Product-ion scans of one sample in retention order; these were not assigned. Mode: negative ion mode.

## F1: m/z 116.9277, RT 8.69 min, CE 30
- 66.009 , 3
- 90.009 , 1
- 99.925 , 27
- 100.925 , 3
- 116.928 , 100

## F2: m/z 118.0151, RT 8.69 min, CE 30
- 66.009 , 100
- 100.925 , 28
- 118.015 , 64

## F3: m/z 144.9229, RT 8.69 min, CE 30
- 80.995 , 27
- 83.049 , 4
- 99.081 , 6
- 99.925 , 5
- 101.951 , 16
- 102.922 , 7
- 115.920 , 100
- 116.920 , 5

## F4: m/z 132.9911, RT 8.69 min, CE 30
- 61.987 , 4
- 63.991 , 4
- 68.995 , 100
- 112.985 , 35
- 115.920 , 18

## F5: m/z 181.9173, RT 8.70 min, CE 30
- 61.987 , 4
- 68.995 , 57
- 88.002 , 3
- 112.985 , 100

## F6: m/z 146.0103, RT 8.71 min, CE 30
- 61.987 , 100

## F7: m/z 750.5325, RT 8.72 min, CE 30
- 78.958 , 12
- 165.076 , 7
- 168.043 , 7
- 227.202 , 100
- 255.234 , 72
- 432.019 , 7
- 660.295 , 10
- 741.948 , 7

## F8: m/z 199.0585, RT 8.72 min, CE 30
- 57.974 , 29
- 61.987 , 100
- 66.932 , 3
- 106.060 , 4
- 165.072 , 8

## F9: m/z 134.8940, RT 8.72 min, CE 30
- 53.978 , 4
- 60.032 , 5
- 99.925 , 6
- 134.894 , 100

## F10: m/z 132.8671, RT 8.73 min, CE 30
- 61.987 , 10
- 63.991 , 3
- 68.995 , 100
- 112.985 , 32
- 115.920 , 24
- 132.867 , 75

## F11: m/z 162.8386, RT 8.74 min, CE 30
- 61.893 , 6
- 61.987 , 100
- 66.009 , 8
- 89.964 , 6
- 115.920 , 14
- 118.015 , 10
- 118.992 , 15
- 134.895 , 11
- 162.839 , 96

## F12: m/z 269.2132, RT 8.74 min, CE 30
- 75.897 , 8
- 83.049 , 13
- 84.092 , 8
- 117.915 , 9
- 154.989 , 11
- 165.069 , 11
- 251.203 , 22
- 269.214 , 100

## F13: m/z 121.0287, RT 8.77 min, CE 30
- 61.987 , 30
- 62.034 , 6
- 91.932 , 5
- 121.029 , 100

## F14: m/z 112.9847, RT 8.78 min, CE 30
- 68.995 , 100

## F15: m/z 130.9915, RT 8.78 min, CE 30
- 61.987 , 100

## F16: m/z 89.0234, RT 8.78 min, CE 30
- 51.310 , 3
- 52.323 , 3
- 79.401 , 3
- 81.182 , 4
- 82.123 , 3
- 84.569 , 4
- 89.023 , 100

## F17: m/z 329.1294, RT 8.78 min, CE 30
- 54.059 , 10
- 118.966 , 15
- 146.961 , 15
- 165.075 , 25
- 193.047 , 14
- 199.171 , 15
- 222.283 , 13
- 283.330 , 14
- 329.130 , 100

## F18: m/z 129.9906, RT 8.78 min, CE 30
- 61.987 , 100

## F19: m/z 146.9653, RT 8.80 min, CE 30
- 61.987 , 100

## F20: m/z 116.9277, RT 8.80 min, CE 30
- 66.008 , 4
- 73.028 , 1
- 90.009 , 1
- 99.925 , 27
- 100.925 , 4
- 116.928 , 100

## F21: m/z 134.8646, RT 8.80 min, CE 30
- 80.081 , 3
- 96.091 , 3
- 134.865 , 100

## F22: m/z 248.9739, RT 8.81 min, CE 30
- 68.994 , 53
- 112.985 , 47
- 165.075 , 100
- 241.920 , 51
- 248.972 , 78

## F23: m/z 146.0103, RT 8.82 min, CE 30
- 61.987 , 100

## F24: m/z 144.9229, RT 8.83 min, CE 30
- 61.987 , 3
- 78.929 , 3
- 80.995 , 21
- 101.951 , 6
- 102.922 , 4
- 115.920 , 100
- 139.135 , 4

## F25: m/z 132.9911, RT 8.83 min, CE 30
- 61.987 , 8
- 63.991 , 5
- 68.995 , 100
- 112.985 , 31
- 115.920 , 18

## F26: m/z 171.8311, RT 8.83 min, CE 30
- 52.080 , 6
- 99.925 , 12
- 115.920 , 13
- 127.881 , 13
- 134.865 , 73
- 136.862 , 100
- 154.947 , 49
- 165.068 , 8
- 171.831 , 11

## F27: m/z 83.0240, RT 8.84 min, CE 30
- 52.553 , 4
- 56.145 , 5
- 64.137 , 5
- 73.270 , 5
- 80.835 , 5
- 83.024 , 100

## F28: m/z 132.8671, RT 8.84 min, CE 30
- 61.987 , 11
- 63.991 , 5
- 68.995 , 100
- 112.985 , 34
- 115.920 , 23
- 132.867 , 66

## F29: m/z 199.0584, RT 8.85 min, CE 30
- 57.974 , 27
- 61.987 , 100
- 123.122 , 5
- 165.075 , 9
- 165.126 , 5
- 192.014 , 4

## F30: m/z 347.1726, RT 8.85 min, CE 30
- 92.629 , 100
- 115.441 , 18
- 123.943 , 19
- 165.077 , 23
- 250.466 , 21
- 324.568 , 24

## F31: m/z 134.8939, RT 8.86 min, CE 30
- 86.114 , 5
- 107.087 , 5
- 134.894 , 100

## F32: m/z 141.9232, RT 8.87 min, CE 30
- 50.047 , 4
- 74.900 , 5
- 77.947 , 6
- 85.988 , 5
- 95.916 , 5
- 99.925 , 100
- 141.922 , 7

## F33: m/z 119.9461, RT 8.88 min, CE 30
- 56.743 , 3
- 61.987 , 100
- 68.289 , 3
- 76.636 , 3

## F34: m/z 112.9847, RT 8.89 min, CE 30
- 68.995 , 100
- 112.985 , 3

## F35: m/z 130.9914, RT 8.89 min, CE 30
- 61.987 , 100

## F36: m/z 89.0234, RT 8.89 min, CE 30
- 53.365 , 3
- 54.735 , 3
- 59.013 , 4
- 63.407 , 3
- 76.988 , 3
- 86.509 , 4
- 89.023 , 100

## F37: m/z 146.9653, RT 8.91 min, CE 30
- 61.987 , 100

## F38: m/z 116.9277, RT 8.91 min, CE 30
- 66.008 , 3
- 73.028 , 1
- 99.925 , 28
- 100.925 , 3
- 116.928 , 100

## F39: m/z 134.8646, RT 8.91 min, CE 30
- 55.223 , 2
- 56.428 , 3
- 62.592 , 3
- 66.368 , 3
- 66.515 , 3
- 71.828 , 3
- 83.972 , 3
- 85.204 , 3
- 92.628 , 3
- 119.463 , 3
- 134.865 , 100

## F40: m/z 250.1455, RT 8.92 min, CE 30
- 68.994 , 6
- 90.039 , 1
- 99.082 , 1
- 112.985 , 10
- 155.892 , 2
- 165.076 , 3
- 248.273 , 1
- 250.146 , 100

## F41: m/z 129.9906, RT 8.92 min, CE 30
- 61.987 , 100

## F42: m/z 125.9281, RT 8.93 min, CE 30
- 52.042 , 10
- 53.070 , 9
- 57.974 , 10
- 63.091 , 10
- 81.868 , 11
- 99.096 , 11
- 99.980 , 10
- 120.117 , 10
- 125.928 , 100

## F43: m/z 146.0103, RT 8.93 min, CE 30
- 61.987 , 100

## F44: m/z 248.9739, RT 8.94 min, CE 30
- 50.574 , 42
- 56.157 , 52
- 60.198 , 51
- 62.674 , 45
- 99.685 , 51
- 112.985 , 100
- 115.577 , 57
- 177.220 , 55
- 199.267 , 60

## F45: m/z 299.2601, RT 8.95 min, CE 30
- 60.046 , 7
- 66.054 , 7
- 68.923 , 7
- 165.044 , 9
- 165.072 , 12
- 188.154 , 10
- 192.014 , 12
- 195.088 , 12
- 299.260 , 100

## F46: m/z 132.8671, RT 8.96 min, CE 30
- 61.987 , 9
- 68.995 , 100
- 112.985 , 37
- 115.920 , 13
- 132.867 , 77

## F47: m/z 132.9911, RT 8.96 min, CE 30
- 61.987 , 5
- 63.991 , 8
- 68.995 , 100
- 112.985 , 36
- 115.920 , 17

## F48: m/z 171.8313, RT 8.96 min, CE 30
- 61.987 , 8
- 68.957 , 5
- 99.925 , 9
- 115.920 , 7
- 134.865 , 79
- 136.862 , 100
- 136.891 , 7
- 154.947 , 14
- 165.068 , 14
- 171.832 , 9

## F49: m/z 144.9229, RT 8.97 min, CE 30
- 80.995 , 34
- 99.081 , 6
- 101.951 , 4
- 102.922 , 5
- 115.920 , 100
- 116.920 , 5

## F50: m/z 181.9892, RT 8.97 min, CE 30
- 68.995 , 57
- 112.985 , 100

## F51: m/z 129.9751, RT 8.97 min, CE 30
- 61.987 , 100

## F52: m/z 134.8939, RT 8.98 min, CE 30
- 61.982 , 4
- 95.097 , 4
- 134.894 , 100

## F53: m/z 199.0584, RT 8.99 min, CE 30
- 57.974 , 20
- 61.987 , 100
- 73.987 , 4
- 92.970 , 4
- 125.044 , 5
- 136.862 , 6
- 153.128 , 5
- 165.061 , 8

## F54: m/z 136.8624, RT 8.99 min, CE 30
- 87.111 , 9
- 93.034 , 16
- 109.051 , 14
- 136.862 , 100

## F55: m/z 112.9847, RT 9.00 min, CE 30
- 68.995 , 100
- 112.985 , 3

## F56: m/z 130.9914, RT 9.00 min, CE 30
- 61.987 , 100

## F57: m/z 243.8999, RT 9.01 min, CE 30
- 61.987 , 100
- 87.053 , 6
- 146.962 , 7
- 165.079 , 9
- 197.906 , 9

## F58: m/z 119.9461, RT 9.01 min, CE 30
- 61.987 , 100
- 63.139 , 3
- 64.339 , 3
- 68.501 , 4
- 85.594 , 4
- 85.852 , 3
- 94.340 , 4

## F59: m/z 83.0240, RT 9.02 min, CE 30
- 51.281 , 4
- 55.619 , 5
- 83.024 , 100

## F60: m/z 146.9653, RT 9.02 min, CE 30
- 61.987 , 100

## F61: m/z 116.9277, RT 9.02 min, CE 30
- 66.009 , 5
- 73.028 , 1
- 90.009 , 1
- 99.925 , 24
- 100.925 , 1
- 116.928 , 100

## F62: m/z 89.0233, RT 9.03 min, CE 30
- 57.288 , 4
- 86.914 , 4
- 89.023 , 100

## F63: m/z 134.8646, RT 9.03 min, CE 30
- 85.386 , 2
- 134.865 , 100

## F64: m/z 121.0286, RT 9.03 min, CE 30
- 52.882 , 7
- 60.552 , 6
- 61.987 , 54
- 75.738 , 7
- 91.219 , 6
- 121.029 , 100

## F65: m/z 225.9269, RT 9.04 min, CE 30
- 61.987 , 100
- 134.158 , 13
- 165.090 , 11
- 170.169 , 15
- 225.927 , 14

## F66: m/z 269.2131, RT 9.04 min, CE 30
- 59.013 , 25
- 91.074 , 12
- 108.065 , 14
- 165.079 , 21
- 165.130 , 13
- 197.192 , 13
- 215.774 , 12
- 269.213 , 100

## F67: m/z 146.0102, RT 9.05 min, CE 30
- 61.987 , 100

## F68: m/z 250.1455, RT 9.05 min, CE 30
- 68.995 , 13
- 112.985 , 24
- 153.904 , 4
- 165.074 , 5
- 233.781 , 3
- 250.145 , 100

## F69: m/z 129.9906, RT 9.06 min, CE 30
- 61.987 , 100

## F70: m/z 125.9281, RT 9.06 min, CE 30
- 57.975 , 6
- 60.403 , 6
- 76.510 , 6
- 108.003 , 8
- 125.928 , 100

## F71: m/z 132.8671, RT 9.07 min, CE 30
- 61.987 , 8
- 63.991 , 9
- 68.995 , 100
- 112.985 , 35
- 115.920 , 14
- 132.867 , 71

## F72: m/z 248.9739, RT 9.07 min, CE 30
- 51.966 , 33
- 68.994 , 43
- 152.847 , 47
- 165.078 , 100
- 192.784 , 45
- 205.092 , 47
- 205.161 , 74
- 230.962 , 49
- 248.974 , 81

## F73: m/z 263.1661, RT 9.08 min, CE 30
- 74.062 , 5
- 94.117 , 5
- 147.081 , 6
- 165.074 , 16
- 219.176 , 21
- 263.166 , 100

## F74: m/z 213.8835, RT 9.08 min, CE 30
- 61.987 , 100
- 62.048 , 8
- 65.051 , 8
- 100.074 , 10
- 121.897 , 23
- 137.892 , 20
- 165.077 , 19
- 171.915 , 10
- 177.903 , 47
- 185.143 , 10

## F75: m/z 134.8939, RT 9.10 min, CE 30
- 58.489 , 2
- 68.577 , 3
- 69.630 , 3
- 74.519 , 3
- 78.290 , 2
- 81.511 , 3
- 109.051 , 3
- 113.194 , 3
- 118.277 , 3
- 134.894 , 100

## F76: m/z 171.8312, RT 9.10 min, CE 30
- 59.952 , 5
- 134.865 , 100
- 136.862 , 84
- 154.947 , 25
- 165.075 , 13
- 165.087 , 6
- 171.832 , 29

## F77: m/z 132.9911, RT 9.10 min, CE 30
- 61.987 , 5
- 63.991 , 4
- 68.995 , 100
- 112.985 , 31
- 115.920 , 12

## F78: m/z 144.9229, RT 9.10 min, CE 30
- 66.907 , 4
- 80.994 , 21
- 99.080 , 6
- 101.060 , 5
- 115.920 , 100
- 116.920 , 8

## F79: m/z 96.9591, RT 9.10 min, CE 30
- 78.958 , 3
- 79.956 , 3
- 88.107 , 2
- 96.959 , 100

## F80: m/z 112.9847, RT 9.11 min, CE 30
- 68.995 , 100
- 112.984 , 4

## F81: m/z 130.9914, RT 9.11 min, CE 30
- 61.987 , 100

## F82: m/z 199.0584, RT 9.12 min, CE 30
- 57.974 , 21
- 61.987 , 100
- 114.145 , 5
- 129.827 , 4
- 136.862 , 5
- 165.082 , 11

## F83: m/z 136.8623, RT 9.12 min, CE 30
- 65.013 , 7
- 93.034 , 16
- 106.000 , 7
- 106.990 , 8
- 108.020 , 9
- 109.051 , 31
- 114.089 , 8
- 118.835 , 8
- 136.862 , 100

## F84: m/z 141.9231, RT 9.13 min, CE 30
- 57.001 , 4
- 99.925 , 100
- 100.925 , 5
- 109.933 , 11

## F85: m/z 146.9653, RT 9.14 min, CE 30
- 61.987 , 100

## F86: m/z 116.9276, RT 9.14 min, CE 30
- 66.008 , 4
- 73.028 , 2
- 90.009 , 1
- 99.925 , 30
- 100.925 , 3
- 116.928 , 100

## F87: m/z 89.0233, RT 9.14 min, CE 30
- 54.083 , 3
- 59.970 , 3
- 71.013 , 4
- 89.023 , 100

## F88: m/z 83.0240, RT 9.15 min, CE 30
- 67.474 , 4
- 77.509 , 5
- 79.461 , 4
- 83.024 , 100

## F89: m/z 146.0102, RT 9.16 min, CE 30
- 61.987 , 100

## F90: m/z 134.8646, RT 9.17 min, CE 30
- 50.954 , 2
- 51.000 , 2
- 65.013 , 3
- 74.024 , 2
- 134.865 , 100

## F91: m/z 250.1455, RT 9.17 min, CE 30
- 64.968 , 5
- 68.995 , 32
- 112.985 , 35
- 165.084 , 8
- 192.011 , 6
- 245.206 , 5
- 250.145 , 100

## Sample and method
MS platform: Thermo Q Exactive Orbitrap
Run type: pooled QC
Method: negative mode, reversed phase
Run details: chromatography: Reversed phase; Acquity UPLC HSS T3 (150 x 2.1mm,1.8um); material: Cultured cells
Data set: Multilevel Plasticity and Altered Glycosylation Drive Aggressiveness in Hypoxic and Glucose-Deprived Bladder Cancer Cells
